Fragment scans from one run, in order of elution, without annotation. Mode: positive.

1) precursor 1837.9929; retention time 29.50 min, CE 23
228.9555 [34]  228.9710 [100]  311.8976 [18]  332.4208 [17]  370.8158 [20]  374.5594 [20]  561.3738 [18]  612.9257 [19]  631.7789 [17]  939.5944 [20]

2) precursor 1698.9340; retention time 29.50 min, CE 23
169.3618 [83]  187.7278 [94]  214.9452 [82]  224.8299 [87]  354.6530 [93]  669.7050 [100]  685.0720 [86]  745.4255 [96]  1005.3237 [83]

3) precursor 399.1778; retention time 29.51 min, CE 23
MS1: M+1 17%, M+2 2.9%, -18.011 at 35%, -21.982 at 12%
172.7979 [2]  227.8877 [2]  228.9632 [4]  399.1776 [100]

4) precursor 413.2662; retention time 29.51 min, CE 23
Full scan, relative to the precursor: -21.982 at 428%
58.0351 [19]  85.0989 [17]  86.0320 [16]  116.8475 [17]  124.9947 [18]  215.8023 [19]  228.9625 [28]  413.2665 [100]

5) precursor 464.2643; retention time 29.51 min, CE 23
66.9292 [62]  154.1774 [68]  228.9624 [100]  301.3330 [77]  449.2739 [70]

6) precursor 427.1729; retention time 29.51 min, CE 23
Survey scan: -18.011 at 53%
88.0105 [14]  103.1366 [12]  142.1495 [12]  152.0294 [16]  228.9640 [28]  334.2374 [14]  377.0646 [14]  427.1729 [100]

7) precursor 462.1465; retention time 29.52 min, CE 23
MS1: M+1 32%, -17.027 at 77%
58.0660 [42]  111.0860 [50]  123.9949 [51]  153.8285 [47]  172.1829 [44]  202.0890 [100]  285.9221 [46]  318.1873 [48]

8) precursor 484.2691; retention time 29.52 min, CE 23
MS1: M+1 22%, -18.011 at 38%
74.9647 [30]  153.0081 [33]  191.9110 [30]  202.0891 [58]  203.2445 [29]  228.9608 [36]  423.4553 [31]  484.2746 [100]

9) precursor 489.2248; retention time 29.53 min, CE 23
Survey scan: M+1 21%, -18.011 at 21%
59.5197 [6]  67.1648 [6]  73.5921 [5]  87.7789 [6]  90.6051 [7]  104.3012 [6]  136.4596 [6]  142.0059 [6]  177.5083 [5]  287.6713 [6]  489.2247 [100]

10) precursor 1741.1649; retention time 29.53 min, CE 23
195.3893 [44]  202.0658 [100]  293.4408 [49]  383.6092 [58]  563.8154 [44]  1086.4741 [47]  1112.4967 [46]  1168.4799 [45]

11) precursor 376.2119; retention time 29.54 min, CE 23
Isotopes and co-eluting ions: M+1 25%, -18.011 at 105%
82.0604 [49]  133.8404 [41]  202.0657 [90]  228.9654 [100]  253.9808 [52]  347.9283 [49]

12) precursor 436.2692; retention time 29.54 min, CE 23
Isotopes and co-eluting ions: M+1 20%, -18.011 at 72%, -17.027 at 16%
129.9200 [83]  153.1011 [79]  185.0946 [87]  198.2371 [73]  260.7802 [100]

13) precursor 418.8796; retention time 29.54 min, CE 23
53.7302 [100]  54.2358 [88]  55.7501 [84]  58.5733 [83]  77.9102 [82]  86.3468 [87]  90.7630 [85]  149.2351 [88]  179.8408 [83]  211.5979 [84]  224.0704 [95]

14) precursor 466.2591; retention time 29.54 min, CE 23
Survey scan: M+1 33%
62.0285 [81]  73.0741 [72]  150.1569 [98]  158.0693 [70]  187.8556 [72]  192.8004 [76]  220.1233 [90]  228.9592 [100]  339.8683 [66]  373.8693 [76]

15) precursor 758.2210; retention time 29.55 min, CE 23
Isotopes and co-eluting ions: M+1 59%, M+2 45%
97.0414 [4]  149.0451 [17]  163.0973 [5]  167.0549 [8]  207.2305 [5]  221.0849 [25]  225.0430 [9]  239.0950 [9]  281.0506 [40]  295.1043 [11]  299.0614 [100]  341.0180 [13]  355.0700 [50]  359.0270 [32]  415.0367 [40]  429.0887 [68]  475.0037 [5]  503.1065 [52]  542.6658 [5]

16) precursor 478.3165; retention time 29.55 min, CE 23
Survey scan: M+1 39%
79.0864 [42]  108.9474 [43]  125.8479 [40]  131.1566 [38]  154.9543 [42]  228.9661 [100]  234.1784 [38]  256.7604 [45]

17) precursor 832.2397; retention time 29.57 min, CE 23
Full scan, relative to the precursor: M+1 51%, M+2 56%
89.0440 [10]  92.8821 [9]  221.0842 [13]  228.9613 [10]  239.0949 [15]  281.0518 [12]  299.0620 [36]  355.0702 [100]  415.0360 [11]  418.2914 [9]  429.0900 [17]  503.1095 [12]

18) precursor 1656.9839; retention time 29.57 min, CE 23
199.3736 [56]  200.2108 [50]  202.0889 [100]  228.9611 [55]  321.4522 [50]  361.2491 [47]  422.2240 [52]  504.0025 [54]  1203.3590 [60]

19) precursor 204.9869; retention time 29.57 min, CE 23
88.9782 [15]  108.0932 [13]  204.9869 [100]

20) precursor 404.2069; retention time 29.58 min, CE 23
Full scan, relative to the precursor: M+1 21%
51.9814 [66]  88.9780 [100]  146.9664 [77]  228.9691 [87]  388.7858 [77]

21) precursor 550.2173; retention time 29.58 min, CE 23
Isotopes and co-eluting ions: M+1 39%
64.9360 [25]  76.9230 [20]  117.0722 [21]  117.9333 [19]  202.0658 [36]  203.9044 [24]  228.9570 [69]  228.9730 [100]  464.2208 [21]

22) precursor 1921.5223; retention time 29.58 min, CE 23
156.2980 [58]  195.9974 [56]  202.0890 [100]  259.5037 [65]  264.2310 [66]  399.7344 [65]  543.4243 [61]  620.3141 [58]  725.4113 [54]  747.4220 [59]  886.2890 [70]  1360.2838 [61]

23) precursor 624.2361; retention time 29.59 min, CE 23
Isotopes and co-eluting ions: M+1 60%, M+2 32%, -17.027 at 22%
100.9122 [15]  168.9818 [16]  228.9705 [100]  266.1582 [18]  302.9984 [15]  389.1257 [16]  485.2815 [15]  532.6229 [16]

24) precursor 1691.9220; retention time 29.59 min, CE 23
162.7083 [59]  166.4612 [57]  174.9448 [47]  176.3408 [54]  202.0890 [100]  209.5314 [55]  372.0629 [52]  442.3573 [58]  683.6683 [58]  707.1494 [53]

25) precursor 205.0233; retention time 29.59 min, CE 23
50.0493 [9]  88.9783 [11]  138.9900 [11]  172.0699 [10]  205.0230 [100]

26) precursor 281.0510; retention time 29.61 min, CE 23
67.9641 [15]  68.0144 [16]  70.9708 [19]  99.9809 [16]  178.9441 [18]  202.0774 [100]  281.0509 [56]

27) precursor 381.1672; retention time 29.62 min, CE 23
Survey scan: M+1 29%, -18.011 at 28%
69.9979 [6]  138.0301 [5]  157.2013 [6]  202.0777 [40]  228.9672 [7]  311.1118 [5]  381.1674 [100]

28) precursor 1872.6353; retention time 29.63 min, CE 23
202.0777 [100]  389.7268 [20]  411.9355 [17]  476.3460 [19]  1074.9382 [23]  1115.3807 [21]  1702.7170 [20]

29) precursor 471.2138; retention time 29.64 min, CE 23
53.0165 [17]  57.9430 [17]  147.0095 [17]  202.0779 [100]  405.1348 [18]  471.2146 [96]

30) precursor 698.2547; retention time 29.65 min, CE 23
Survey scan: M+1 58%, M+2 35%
202.0782 [100]  228.9575 [19]  228.9713 [28]  239.0952 [24]  501.5854 [18]  684.0173 [22]

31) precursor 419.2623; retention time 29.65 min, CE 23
75.9271 [15]  122.1090 [19]  168.0631 [17]  202.0780 [100]  228.9629 [52]  228.9769 [18]  401.9287 [18]

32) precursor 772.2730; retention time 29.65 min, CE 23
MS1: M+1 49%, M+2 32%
80.9480 [29]  84.9465 [22]  107.9669 [22]  109.0836 [20]  202.0778 [100]  235.1259 [20]  331.8798 [21]  552.0682 [23]

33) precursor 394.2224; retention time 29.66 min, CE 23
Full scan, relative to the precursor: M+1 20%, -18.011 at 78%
111.9192 [70]  198.0280 [61]  228.9679 [100]

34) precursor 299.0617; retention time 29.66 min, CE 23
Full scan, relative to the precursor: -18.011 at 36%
61.9516 [64]  225.1273 [100]  267.1229 [61]  271.3341 [64]

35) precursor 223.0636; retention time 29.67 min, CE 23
57.9927 [23]  196.2466 [23]  223.0632 [100]

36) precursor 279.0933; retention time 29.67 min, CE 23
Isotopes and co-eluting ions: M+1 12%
50.8992 [6]  53.9517 [5]  59.0659 [5]  99.8888 [7]  144.1390 [6]  162.8148 [5]  228.9670 [12]  266.2205 [5]  279.0934 [100]

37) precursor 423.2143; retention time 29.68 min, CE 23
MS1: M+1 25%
99.8565 [6]  228.9639 [7]  242.9611 [6]  411.9326 [7]  423.2137 [100]

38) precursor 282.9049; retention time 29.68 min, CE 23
51.0518 [85]  123.8412 [100]  138.9268 [91]

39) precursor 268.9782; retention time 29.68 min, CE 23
65.5117 [85]  68.2235 [84]  68.9217 [98]  119.3193 [100]  135.5900 [94]  149.5394 [97]  176.5285 [92]  221.0466 [96]  226.5496 [88]

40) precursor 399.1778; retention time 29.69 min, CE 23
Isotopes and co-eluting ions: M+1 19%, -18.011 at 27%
70.1038 [2]  88.9778 [2]  200.0644 [2]  216.1757 [3]  228.9638 [4]  275.2668 [2]  323.2111 [2]  399.1775 [100]

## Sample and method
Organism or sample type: Homo sapiens
MS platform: Thermo Orbitrap Exploris 240
Preparation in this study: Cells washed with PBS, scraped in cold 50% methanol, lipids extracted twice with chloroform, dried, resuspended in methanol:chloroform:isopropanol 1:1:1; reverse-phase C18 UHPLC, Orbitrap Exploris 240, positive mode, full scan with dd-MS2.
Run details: strain: HFF-hTERT fibroblasts; treatment: HCMV infection (TB40/E-GFP); time: 72 hours post infection; material: cultured fibroblast cells; chromatography: Reversed phase; Phenomenex Kinetex C18 (100 x 2.1mm,2.6um)
Data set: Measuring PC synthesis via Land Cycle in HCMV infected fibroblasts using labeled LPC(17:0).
